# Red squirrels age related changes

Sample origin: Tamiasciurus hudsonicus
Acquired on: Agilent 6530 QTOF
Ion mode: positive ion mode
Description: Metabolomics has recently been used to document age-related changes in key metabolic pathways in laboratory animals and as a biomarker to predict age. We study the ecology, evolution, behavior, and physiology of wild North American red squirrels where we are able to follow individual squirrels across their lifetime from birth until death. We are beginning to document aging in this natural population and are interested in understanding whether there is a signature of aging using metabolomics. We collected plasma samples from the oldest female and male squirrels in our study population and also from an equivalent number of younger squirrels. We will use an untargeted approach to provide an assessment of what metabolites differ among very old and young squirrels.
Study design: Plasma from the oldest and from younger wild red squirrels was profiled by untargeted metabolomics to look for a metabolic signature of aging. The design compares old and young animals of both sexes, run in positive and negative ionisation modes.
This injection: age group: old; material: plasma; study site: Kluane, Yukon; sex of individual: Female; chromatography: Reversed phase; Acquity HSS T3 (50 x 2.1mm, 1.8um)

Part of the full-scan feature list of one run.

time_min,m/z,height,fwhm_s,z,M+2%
0.50,141.001,3.4e3,3,-,-
0.51,111.010,1.3e4,3,-,-
0.51,112.007,1.1e4,3,1,-
0.51,84.960,1.0e4,4,-,-
0.51,143.960,5.9e3,2,-,-
0.51,184.986,5.3e3,3,-,-
0.51,145.954,2.9e3,3,-,-
0.52,116.071,1.6e4,2,-,-
0.52,146.165,1.4e4,4,-,-
0.52,130.086,1.2e4,2,-,-
0.52,115.087,9.2e3,2,-,-
0.52,203.223,6.0e3,3,-,-
0.53,155.080,9.0e3,4,-,-
0.53,169.095,8.9e3,4,-,-
0.53,288.921,3.1e3,2,-,-
0.54,177.061,1.1e4,4,-,-
0.54,313.037,9.2e3,3,-,-
0.54,449.012,4.2e3,3,-,-
0.54,245.049,3.8e3,3,-,-
0.54,463.028,3.5e3,3,-,-
0.54,259.064,3.2e3,4,-,-
0.54,381.024,2.8e3,3,-,-
0.55,804.846,1.3e4,2,-,-
0.55,327.052,1.1e4,4,-,-
0.55,744.846,6.6e3,2,-,-
0.55,516.998,5.9e3,3,-,-
0.55,812.835,5.1e3,2,-,-
0.55,873.332,3.8e3,2,-,-
0.55,584.984,3.4e3,3,-,-
0.55,771.350,3.4e3,2,-,-
0.55,652.973,3.2e3,2,-,-
0.55,608.878,3.1e3,3,-,-
0.55,599.003,2.9e3,2,-,-
0.55,666.990,2.8e3,3,-,-
0.56,736.858,1.4e4,2,-,-
0.56,446.888,1.4e4,3,-,-
0.56,940.820,1.2e4,2,-,-
0.56,378.901,1.1e4,3,-,-
0.56,668.870,8.6e3,2,-,-
0.56,174.938,6.9e3,3,-,-
0.56,106.951,5.6e3,3,-,-
0.56,310.914,5.1e3,3,-,-
0.56,710.847,4.9e3,2,-,-
0.56,907.325,4.4e3,2,2,-
0.56,805.348,3.8e3,2,-,-
0.56,737.358,3.7e3,2,-,-
0.56,244.924,3.0e3,2,-,-
0.57,300.893,3.0e3,2,-,-
0.57,232.897,1.6e4,2,-,-
0.57,410.857,1.5e4,2,-,-
0.57,191.076,1.4e4,4,1,-
0.57,412.853,9.6e3,2,-,-
0.57,342.869,9.5e3,2,-,-
0.57,284.909,6.6e3,2,-,-
0.57,344.865,6.2e3,2,-,-
0.57,234.894,5.8e3,3,-,-
0.58,208.891,1.8e4,3,-,-
0.58,332.839,5.5e3,3,-,-
0.58,274.883,5.3e3,3,-,-
0.58,148.935,5.3e3,3,-,-
0.58,334.837,4.9e3,3,-,-
0.58,460.784,4.9e3,2,-,-
0.58,200.041,4.5e3,2,-,-
0.58,458.786,4.1e3,2,-,-
0.58,586.729,3.9e3,2,-,-
0.58,644.689,3.7e3,2,-,-
0.58,588.728,3.1e3,2,-,-
0.58,772.629,2.9e3,4,-,-
0.58,462.778,2.9e3,3,-,-
0.59,197.100,1.1e4,3,-,-
0.59,392.796,7.1e3,3,-,-
0.59,390.798,6.0e3,3,-,-
0.59,576.702,3.4e3,2,-,-
0.59,578.698,3.0e3,3,-,-
0.59,516.744,3.0e3,3,-,-
0.59,646.684,3.0e3,2,-,-
0.59,452.751,2.9e3,2,-,-
0.59,120.003,2.8e3,3,-,-
0.59,224.866,2.8e3,3,-,-
0.60,296.066,1.9e4,2,-,-
0.60,348.080,1.9e4,2,-,-
0.60,264.853,8.3e3,3,-,-
0.60,324.808,5.5e3,3,-,-
0.60,450.755,4.9e3,3,-,-
0.60,322.811,4.2e3,2,-,-
0.60,440.726,4.2e3,2,-,-
0.60,508.714,3.9e3,2,-,-
0.60,394.792,3.7e3,3,-,-
0.60,442.723,3.3e3,2,-,-
0.60,448.757,3.1e3,2,-,-
0.60,510.711,3.0e3,2,-,-
0.60,568.671,2.8e3,2,-,-
0.61,382.767,5.7e3,2,-,-
0.61,380.770,3.4e3,2,-,-
0.61,98.919,3.3e3,3,-,-
0.61,268.846,2.9e3,2,-,-
0.62,782.436,3.7e3,2,-,-
0.62,844.591,3.3e3,3,-,-
0.62,784.439,2.9e3,2,-,-
0.62,846.586,2.9e3,3,-,-
0.63,320.947,1.4e4,2,-,-
0.63,378.908,1.3e4,2,-,-
0.63,220.044,9.7e3,2,-,-
0.63,141.052,4.7e3,2,-,-
0.64,223.071,1.5e4,2,-,-
0.64,241.081,6.8e3,2,-,-
0.64,59.058,5.9e3,2,-,-
0.64,58.050,3.8e3,2,-,-
0.64,316.092,3.7e3,4,-,-
0.70,80.946,1.4e4,6,-,-
0.70,128.103,6.0e3,3,-,-
0.70,400.068,3.8e3,3,-,-
0.70,318.968,3.4e3,5,-,-
0.70,198.859,2.8e3,5,-,-
0.71,151.140,9.8e3,3,-,-
0.71,220.008,5.5e3,3,-,-
0.71,82.943,5.1e3,5,-,-
0.72,190.990,1.7e4,4,-,-
0.72,132.984,1.3e4,4,-,-
0.72,254.104,1.2e4,3,-,-
0.72,191.032,7.0e3,4,-,-
0.72,212.972,4.6e3,3,-,-
0.72,371.051,3.6e3,4,-,-
0.72,178.119,2.8e3,4,-,-
0.72,119.014,1.2e4,4,-,-
0.72,76.074,8.4e3,5,-,-
0.72,65.004,3.9e3,3,-,-
0.72,73.027,3.1e3,4,-,-
0.73,95.009,6.1e3,4,-,-
0.73,279.190,3.5e3,5,-,-
0.74,235.164,7.5e3,4,-,-
0.74,280.094,3.3e3,8,-,-
0.74,290.133,3.2e3,6,-,-
0.75,236.997,1.9e4,4,-,-
0.75,176.104,6.1e3,8,-,-
0.75,258.978,5.0e3,5,-,-
0.75,439.043,3.0e3,3,-,-
0.76,156.068,3.6e3,4,-,-
0.76,134.080,3.1e3,6,-,-
0.81,254.113,4.1e3,3,-,-
0.81,156.072,2.9e3,4,-,-
0.86,308.104,8.3e3,5,-,-
0.86,170.077,4.1e3,13,-,-
0.86,113.028,3.0e3,11,-,-
0.87,217.070,8.2e3,6,-,-
0.87,162.052,6.5e3,4,-,-
0.87,91.039,4.5e3,4,-,-
0.88,254.119,9.3e3,6,1,-
0.88,217.068,7.2e3,6,-,-
0.88,162.055,6.7e3,5,-,-
0.89,144.102,1.3e4,11,1,-
0.89,219.097,9.3e3,6,1,-
0.90,55.055,1.6e4,6,-,-
0.90,174.041,6.0e3,3,-,-
0.90,289.212,2.8e3,5,-,-
0.91,84.045,1.0e4,5,-,-
0.91,128.069,2.9e3,16,-,-
0.91,259.092,2.8e3,3,-,-
0.92,190.994,5.4e3,7,-,-
0.92,155.038,2.9e3,13,-,-
0.92,74.024,5.5e3,6,1,-
0.92,189.125,4.5e3,5,-,-
0.92,186.102,4.5e3,3,-,-
0.92,229.153,2.8e3,6,-,-
0.93,267.061,6.0e3,5,-,-
0.93,189.122,3.9e3,6,-,-
0.95,145.035,2.8e3,4,-,-
0.96,226.052,7.0e3,6,-,-
0.96,266.123,4.9e3,8,-,-
0.96,160.029,4.1e3,16,-,-
0.97,205.060,6.4e3,3,-,-
0.97,166.060,1.3e4,18,-,-
0.97,156.068,4.2e3,9,-,-
0.98,110.014,3.6e3,13,-,-
0.99,305.208,1.1e4,4,1,-
0.99,172.041,8.3e3,16,-,-
0.99,56.050,4.4e3,5,-,-
1.00,286.099,4.1e3,3,-,-
1.00,102.055,3.2e3,17,-,-
1.01,233.010,1.8e4,5,-,-
1.01,161.017,3.6e3,4,-,-
1.01,73.030,3.1e3,5,-,-
1.01,233.111,2.9e3,6,-,-
1.01,185.986,2.8e3,11,-,-
1.02,233.012,1.9e4,5,-,-
1.02,169.038,1.5e4,5,-,-
1.02,119.018,8.1e3,5,1,-
1.02,95.012,6.4e3,6,-,-
1.02,175.005,1.2e4,8,-,-
1.02,157.048,4.6e3,6,-,-
1.02,219.020,3.6e3,8,-,-
1.03,65.007,3.4e3,5,-,-
1.04,148.112,8.7e3,3,-,-
1.05,128.108,7.4e3,10,-,-
1.05,168.099,5.5e3,5,-,-
1.05,237.000,3.2e3,7,-,-
1.06,145.032,4.7e3,9,-,-
1.07,143.065,3.4e3,13,-,-
1.09,125.022,1.8e4,4,-,-
1.09,147.004,1.0e4,3,-,-
